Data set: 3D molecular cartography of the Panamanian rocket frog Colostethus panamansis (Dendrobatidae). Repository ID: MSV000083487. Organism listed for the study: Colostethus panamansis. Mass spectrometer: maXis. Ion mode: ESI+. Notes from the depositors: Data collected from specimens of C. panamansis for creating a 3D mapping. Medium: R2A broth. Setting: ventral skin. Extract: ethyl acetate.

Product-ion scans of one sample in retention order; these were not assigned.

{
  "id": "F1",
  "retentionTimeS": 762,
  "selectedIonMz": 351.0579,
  "moz": [100.040, 110.057, 113.058, 123.075, 133.027, 133.042, 143.052, 158.085, 170.110, 171.072, 178.135, 194.023, 195.021, 195.083, 201.020, 202.024, 210.119, 217.093, 219.080, 219.109, 227.053, 248.071, 248.147, 252.033, 291.149, 307.138, 307.165, 308.128, 333.045, 333.326, 349.187],
  "height": [5, 5, 5, 4, 4, 4, 5, 5, 5, 6, 5, 100, 6, 6, 27, 5, 5, 6, 14, 5, 5, 4, 4, 4, 4, 4, 16, 5, 5, 4, 4]
}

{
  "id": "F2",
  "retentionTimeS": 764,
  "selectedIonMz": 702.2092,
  "moz": [167.059, 187.106, 189.114, 207.025, 223.063, 224.063, 225.043, 226.051, 227.039, 229.152, 267.000, 268.956, 281.050, 285.007, 297.085, 299.061, 329.079, 341.021, 348.146, 355.029, 355.069, 356.070, 357.062, 359.028, 361.032, 371.109, 372.114, 373.081, 375.048, 394.329, 399.120, 429.098, 431.094, 445.122, 447.112, 563.494],
  "height": [18, 9, 8, 10, 65, 17, 9, 16, 7, 8, 8, 9, 10, 21, 10, 50, 10, 14, 9, 8, 100, 28, 11, 41, 9, 15, 8, 15, 8, 8, 12, 17, 9, 10, 9, 15]
}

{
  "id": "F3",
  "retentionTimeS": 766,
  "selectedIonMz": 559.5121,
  "moz": [107.083, 123.115, 139.073, 141.095, 147.046, 163.077, 169.131, 173.078, 177.131, 194.026, 194.208, 195.115, 199.102, 200.061, 208.099, 210.007, 219.105, 233.155, 249.251, 252.089, 256.966, 262.104, 307.100, 328.227, 329.075, 351.058, 354.963, 357.198, 360.069, 376.069, 410.118, 499.228, 512.253, 517.293, 557.475, 559.519],
  "height": [9, 6, 5, 5, 5, 5, 4, 5, 5, 21, 5, 4, 7, 6, 6, 6, 5, 5, 6, 6, 6, 4, 5, 7, 26, 10, 5, 6, 7, 5, 6, 5, 6, 8, 8, 100]
}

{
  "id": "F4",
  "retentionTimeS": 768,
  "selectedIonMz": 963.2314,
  "moz": [194.024, 329.072, 351.060, 352.062, 353.061, 657.160],
  "height": [11, 7, 100, 11, 6, 4]
}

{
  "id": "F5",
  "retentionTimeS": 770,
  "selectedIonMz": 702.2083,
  "moz": [149.043, 158.046, 167.050, 223.061, 224.065, 225.042, 226.040, 266.997, 268.002, 268.980, 281.049, 285.011, 286.010, 287.008, 297.079, 299.061, 300.062, 301.059, 303.016, 329.070, 341.018, 342.010, 355.069, 356.063, 357.066, 359.027, 360.033, 361.021, 371.098, 372.077, 373.053, 373.091, 374.076, 429.082, 430.084, 445.119],
  "height": [7, 5, 16, 41, 7, 34, 7, 7, 5, 5, 17, 28, 10, 5, 13, 79, 23, 6, 8, 8, 17, 5, 100, 28, 13, 48, 17, 11, 24, 7, 9, 10, 5, 14, 8, 6]
}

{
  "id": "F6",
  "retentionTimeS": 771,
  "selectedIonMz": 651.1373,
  "moz": [98.983, 121.095, 130.048, 137.094, 165.115, 172.040, 185.067, 188.039, 194.023, 198.036, 201.027, 210.055, 215.055, 239.068, 245.062, 249.054, 281.080, 282.088, 282.276, 283.088, 287.168, 329.087, 341.146, 343.145, 345.052, 346.061, 347.050, 351.039, 378.145, 465.197, 537.526, 580.360, 590.247, 647.466, 648.485, 649.494],
  "height": [5, 5, 5, 5, 6, 10, 5, 6, 7, 12, 6, 4, 5, 6, 5, 5, 21, 5, 6, 4, 5, 9, 5, 7, 100, 15, 6, 6, 5, 5, 5, 6, 5, 14, 15, 5]
}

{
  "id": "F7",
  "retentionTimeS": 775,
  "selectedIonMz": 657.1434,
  "moz": [194.021, 195.023, 196.018, 198.038, 201.020, 220.018, 241.059, 329.074, 333.050, 351.058, 352.066, 353.060],
  "height": [100, 5, 3, 5, 4, 3, 3, 4, 17, 81, 14, 5]
}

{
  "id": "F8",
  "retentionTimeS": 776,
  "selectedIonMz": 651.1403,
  "moz": [109.104, 151.040, 154.093, 160.015, 166.096, 177.110, 180.031, 188.028, 194.021, 197.079, 198.034, 199.028, 214.023, 219.080, 230.019, 243.085, 281.075, 281.302, 307.096, 313.052, 327.059, 329.077, 333.041, 342.115, 345.057, 346.058, 347.051, 348.063, 349.198, 351.062, 373.043, 468.220, 647.361, 647.476, 649.343, 649.455],
  "height": [6, 7, 4, 5, 5, 5, 4, 6, 13, 5, 5, 5, 8, 7, 5, 7, 11, 5, 12, 5, 5, 25, 6, 5, 100, 21, 11, 5, 5, 14, 6, 5, 5, 6, 5, 7]
}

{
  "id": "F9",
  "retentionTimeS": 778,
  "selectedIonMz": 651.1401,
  "moz": [150.054, 153.825, 172.036, 180.027, 194.020, 198.039, 199.043, 216.844, 248.074, 254.056, 277.215, 281.078, 283.074, 293.168, 294.216, 299.308, 312.133, 315.056, 327.060, 329.070, 333.042, 344.062, 344.119, 345.055, 346.046, 346.158, 347.055, 364.156, 391.287, 409.165, 429.332, 448.217, 462.341, 537.534, 563.307, 649.423],
  "height": [4, 6, 6, 10, 5, 16, 5, 5, 5, 8, 5, 14, 4, 5, 5, 7, 5, 6, 7, 17, 8, 5, 4, 100, 10, 9, 37, 4, 4, 4, 6, 5, 4, 9, 6, 7]
}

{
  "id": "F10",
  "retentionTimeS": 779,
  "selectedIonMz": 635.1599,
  "moz": [172.040, 180.026, 198.037, 287.067, 329.078, 330.081, 331.076],
  "height": [9, 13, 23, 4, 100, 14, 6]
}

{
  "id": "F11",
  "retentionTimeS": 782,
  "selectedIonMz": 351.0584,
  "moz": [104.988, 109.091, 123.080, 141.088, 150.058, 157.104, 171.024, 171.084, 176.109, 177.124, 185.125, 193.073, 194.022, 194.083, 195.024, 196.021, 201.023, 214.115, 215.151, 219.080, 219.142, 236.181, 252.104, 256.183, 263.048, 271.076, 274.003, 292.013, 305.177, 306.138, 307.160, 309.192, 333.044, 334.204, 335.085, 349.189],
  "height": [5, 6, 10, 5, 10, 5, 6, 5, 5, 7, 7, 6, 100, 8, 18, 5, 22, 6, 5, 6, 6, 6, 6, 7, 5, 7, 9, 7, 6, 11, 11, 7, 15, 7, 6, 6]
}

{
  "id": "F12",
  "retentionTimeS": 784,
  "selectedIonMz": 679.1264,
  "moz": [166.170, 171.074, 173.134, 184.060, 207.116, 227.139, 237.117, 239.132, 249.222, 251.128, 265.075, 268.271, 282.274, 287.146, 310.116, 311.145, 317.188, 319.031, 329.080, 331.072, 351.064, 355.029, 370.077, 373.039, 374.045, 439.197, 495.263, 496.285, 551.334, 552.334, 607.398, 608.380, 644.235, 663.463, 664.479, 675.489],
  "height": [5, 8, 5, 5, 6, 5, 5, 5, 5, 10, 5, 5, 6, 5, 5, 6, 5, 6, 16, 6, 17, 5, 5, 100, 19, 7, 21, 7, 19, 5, 14, 7, 5, 13, 10, 4]
}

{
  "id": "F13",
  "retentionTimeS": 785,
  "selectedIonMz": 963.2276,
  "moz": [194.021, 329.075, 333.047, 351.059, 352.063, 353.057, 657.146],
  "height": [19, 8, 4, 100, 15, 6, 4]
}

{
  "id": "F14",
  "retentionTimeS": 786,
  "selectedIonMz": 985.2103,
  "moz": [153.034, 180.101, 223.055, 229.145, 281.045, 287.147, 329.075, 345.060, 351.057, 355.036, 355.164, 367.027, 368.033, 369.032, 370.030, 371.032, 373.042, 374.049, 375.049, 376.095, 389.016, 414.982, 480.033, 489.043, 630.264, 677.261, 679.129, 680.144, 680.189, 681.136, 717.081],
  "height": [3, 3, 4, 3, 4, 4, 17, 4, 17, 5, 3, 7, 6, 12, 3, 4, 100, 17, 7, 4, 4, 3, 4, 4, 3, 4, 42, 5, 4, 9, 4]
}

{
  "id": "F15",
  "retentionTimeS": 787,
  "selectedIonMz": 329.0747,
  "moz": [111.042, 122.098, 153.049, 156.027, 165.093, 172.040, 173.046, 174.042, 180.026, 181.029, 196.040, 198.038, 199.039, 200.041, 229.148, 241.060, 242.050, 244.090, 284.071, 286.182, 287.068, 290.175, 310.299, 311.197, 329.075],
  "height": [3, 3, 4, 14, 4, 20, 4, 5, 9, 5, 4, 100, 14, 4, 4, 6, 4, 3, 4, 3, 31, 4, 4, 3, 35]
}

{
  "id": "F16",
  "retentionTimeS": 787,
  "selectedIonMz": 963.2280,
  "moz": [194.021, 329.075, 333.046, 351.059, 352.060, 353.057, 657.151],
  "height": [11, 4, 3, 100, 13, 4, 4]
}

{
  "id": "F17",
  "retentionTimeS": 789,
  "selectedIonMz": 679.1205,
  "moz": [124.118, 174.078, 180.024, 193.126, 194.020, 194.119, 197.079, 208.143, 219.093, 288.157, 292.195, 310.311, 313.999, 329.072, 329.129, 351.056, 355.023, 367.074, 371.011, 371.168, 372.088, 373.040, 374.041, 375.047, 376.106, 377.085, 377.178, 414.993, 457.958, 495.264, 538.490, 551.330, 607.389, 608.393, 663.449, 677.449],
  "height": [5, 6, 6, 4, 11, 4, 4, 4, 6, 7, 4, 4, 4, 20, 4, 10, 13, 5, 4, 5, 5, 100, 10, 7, 4, 6, 5, 5, 4, 17, 4, 8, 10, 5, 4, 5]
}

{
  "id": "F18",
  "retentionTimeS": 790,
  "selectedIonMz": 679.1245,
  "moz": [102.068, 110.068, 139.078, 141.104, 169.070, 172.039, 180.024, 194.021, 229.158, 234.023, 238.001, 263.136, 263.163, 267.120, 274.016, 307.090, 329.074, 333.042, 347.253, 351.058, 355.025, 370.131, 373.043, 373.167, 374.049, 375.042, 495.262, 537.502, 551.329, 552.330, 607.376, 608.396, 663.443, 664.453, 676.460, 677.311],
  "height": [4, 4, 4, 5, 4, 8, 5, 18, 4, 4, 4, 4, 4, 4, 7, 6, 23, 6, 4, 6, 7, 4, 100, 4, 8, 17, 16, 5, 9, 7, 12, 4, 4, 5, 4, 5]
}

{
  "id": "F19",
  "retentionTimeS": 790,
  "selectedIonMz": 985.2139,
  "moz": [329.079, 351.057, 367.027, 368.050, 373.042, 374.044, 375.032, 506.263, 679.121, 680.128, 723.080],
  "height": [20, 18, 12, 5, 100, 10, 4, 3, 11, 7, 4]
}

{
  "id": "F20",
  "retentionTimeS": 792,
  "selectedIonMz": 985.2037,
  "moz": [131.032, 194.018, 329.076, 351.063, 352.064, 367.045, 369.039, 370.036, 373.042, 374.042, 375.034, 376.044, 679.134, 680.117, 681.134, 681.261, 701.127],
  "height": [4, 5, 21, 8, 3, 5, 5, 5, 100, 15, 6, 4, 14, 6, 7, 4, 4]
}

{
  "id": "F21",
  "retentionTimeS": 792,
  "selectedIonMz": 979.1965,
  "moz": [194.016, 209.995, 322.030, 329.073, 349.033, 349.062, 351.061, 352.063, 353.078, 365.109, 367.033, 367.100, 368.038, 369.031, 383.014, 670.235, 673.222, 975.456],
  "height": [5, 12, 3, 12, 3, 5, 10, 5, 3, 3, 100, 4, 9, 12, 4, 3, 7, 4]
}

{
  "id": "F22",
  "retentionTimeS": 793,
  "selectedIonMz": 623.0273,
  "moz": [167.999, 172.036, 194.022, 243.933, 245.930, 247.930, 252.939, 267.929, 269.935, 270.003, 274.934, 287.948, 289.946, 292.929, 309.955, 311.946, 329.080, 329.964, 333.948, 351.959, 354.940, 373.955, 393.972, 413.976, 415.968, 455.988, 456.982, 457.987, 475.993, 477.989, 478.989, 540.007, 541.013, 542.015, 558.022, 623.030],
  "height": [4, 4, 6, 6, 5, 4, 4, 4, 9, 4, 4, 6, 13, 7, 7, 7, 10, 7, 7, 7, 6, 5, 27, 14, 7, 18, 5, 5, 22, 31, 4, 100, 7, 5, 36, 86]
}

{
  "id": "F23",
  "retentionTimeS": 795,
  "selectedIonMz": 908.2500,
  "moz": [149.044, 167.057, 169.053, 221.080, 223.066, 225.042, 239.095, 240.091, 241.094, 267.002, 281.048, 285.999, 295.102, 299.061, 300.065, 301.055, 329.079, 341.013, 351.059, 355.072, 356.073, 357.072, 358.074, 359.031, 360.030, 361.024, 375.074, 400.979, 401.995, 416.035, 429.088, 430.090, 431.090, 432.088, 489.059, 504.119],
  "height": [16, 17, 10, 17, 12, 32, 69, 21, 16, 15, 30, 10, 22, 72, 36, 10, 18, 12, 12, 100, 46, 19, 14, 81, 32, 20, 16, 10, 11, 17, 66, 38, 23, 21, 11, 16]
}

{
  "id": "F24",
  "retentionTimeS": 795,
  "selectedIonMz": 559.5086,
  "moz": [132.983, 138.092, 143.107, 144.101, 167.085, 172.039, 174.060, 189.132, 194.023, 211.128, 229.131, 241.061, 247.023, 253.042, 255.003, 255.117, 263.109, 265.257, 281.059, 287.064, 307.070, 322.148, 329.078, 331.080, 340.129, 351.056, 353.147, 354.050, 458.289, 495.287, 496.071, 512.173, 557.411, 557.464],
  "height": [18, 18, 23, 26, 27, 21, 22, 20, 48, 28, 22, 17, 21, 23, 26, 40, 19, 24, 17, 19, 23, 18, 100, 17, 20, 65, 18, 18, 27, 17, 23, 17, 17, 22]
}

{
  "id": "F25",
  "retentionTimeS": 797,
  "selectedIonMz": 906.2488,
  "moz": [147.066, 149.046, 167.056, 168.057, 221.082, 222.087, 225.043, 239.095, 240.101, 241.092, 241.150, 281.054, 285.006, 295.102, 299.063, 300.063, 313.111, 329.079, 341.025, 342.018, 351.060, 355.066, 356.072, 357.063, 358.062, 359.026, 360.030, 361.028, 373.068, 415.041, 416.039, 418.999, 429.087, 430.090, 431.085, 503.109],
  "height": [6, 11, 24, 6, 16, 6, 32, 88, 13, 7, 6, 24, 18, 13, 69, 14, 6, 9, 7, 14, 8, 100, 37, 23, 7, 63, 16, 14, 6, 16, 9, 11, 63, 35, 17, 10]
}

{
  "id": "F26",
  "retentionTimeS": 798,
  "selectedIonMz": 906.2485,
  "moz": [167.058, 221.085, 222.078, 223.058, 225.043, 227.036, 239.094, 240.098, 281.050, 282.050, 285.011, 286.004, 295.108, 299.060, 300.063, 341.018, 342.023, 355.070, 356.073, 357.072, 359.028, 360.022, 361.018, 369.123, 373.083, 374.081, 375.076, 415.039, 419.997, 429.087, 430.090, 431.085, 432.082, 489.063, 503.114, 653.149],
  "height": [26, 12, 6, 5, 22, 7, 60, 9, 15, 5, 10, 6, 12, 37, 15, 9, 5, 100, 39, 9, 46, 15, 12, 8, 8, 10, 6, 11, 6, 93, 30, 15, 6, 6, 10, 5]
}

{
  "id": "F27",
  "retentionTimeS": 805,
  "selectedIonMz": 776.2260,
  "moz": [149.044, 167.054, 207.033, 223.062, 224.062, 225.043, 239.094, 267.003, 268.982, 281.050, 285.009, 286.009, 287.007, 297.081, 299.061, 300.061, 301.057, 303.021, 341.015, 355.070, 356.071, 357.066, 359.029, 360.028, 361.026, 371.101, 372.101, 373.081, 374.080, 415.034, 429.088, 430.086, 431.084, 445.121, 446.114, 503.102],
  "height": [6, 15, 4, 46, 4, 14, 4, 8, 4, 10, 28, 4, 5, 11, 61, 16, 8, 7, 12, 100, 36, 18, 51, 14, 12, 44, 15, 12, 4, 7, 28, 8, 5, 7, 4, 3]
}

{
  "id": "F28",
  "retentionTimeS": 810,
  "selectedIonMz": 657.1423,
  "moz": [194.021, 195.027, 201.024, 289.061, 329.077, 333.051, 334.051, 351.060, 352.061, 353.059],
  "height": [80, 6, 4, 4, 6, 19, 3, 100, 10, 5]
}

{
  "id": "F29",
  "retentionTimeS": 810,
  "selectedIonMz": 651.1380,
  "moz": [142.027, 154.052, 172.039, 180.027, 186.121, 189.092, 194.023, 195.068, 198.046, 198.126, 199.097, 221.075, 238.087, 281.075, 289.085, 293.208, 297.055, 309.278, 311.296, 315.067, 315.097, 325.138, 329.079, 330.077, 343.063, 345.059, 345.149, 346.058, 346.152, 347.059, 359.147, 391.265, 397.288, 487.288, 621.435, 649.275],
  "height": [7, 5, 5, 6, 7, 6, 13, 5, 11, 6, 5, 6, 5, 14, 7, 5, 5, 5, 5, 8, 5, 5, 22, 6, 14, 100, 6, 11, 5, 9, 5, 8, 5, 6, 6, 6]
}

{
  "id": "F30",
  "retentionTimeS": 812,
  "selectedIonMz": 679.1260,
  "moz": [158.038, 194.026, 218.118, 276.020, 307.105, 312.149, 327.050, 329.070, 355.030, 373.041, 374.039, 375.041, 439.197, 440.210, 495.266, 496.281, 551.326, 552.325, 607.389, 608.404, 663.456, 664.447, 677.401],
  "height": [5, 11, 3, 3, 3, 5, 3, 7, 11, 100, 8, 8, 11, 4, 38, 6, 21, 11, 27, 12, 24, 9, 5]
}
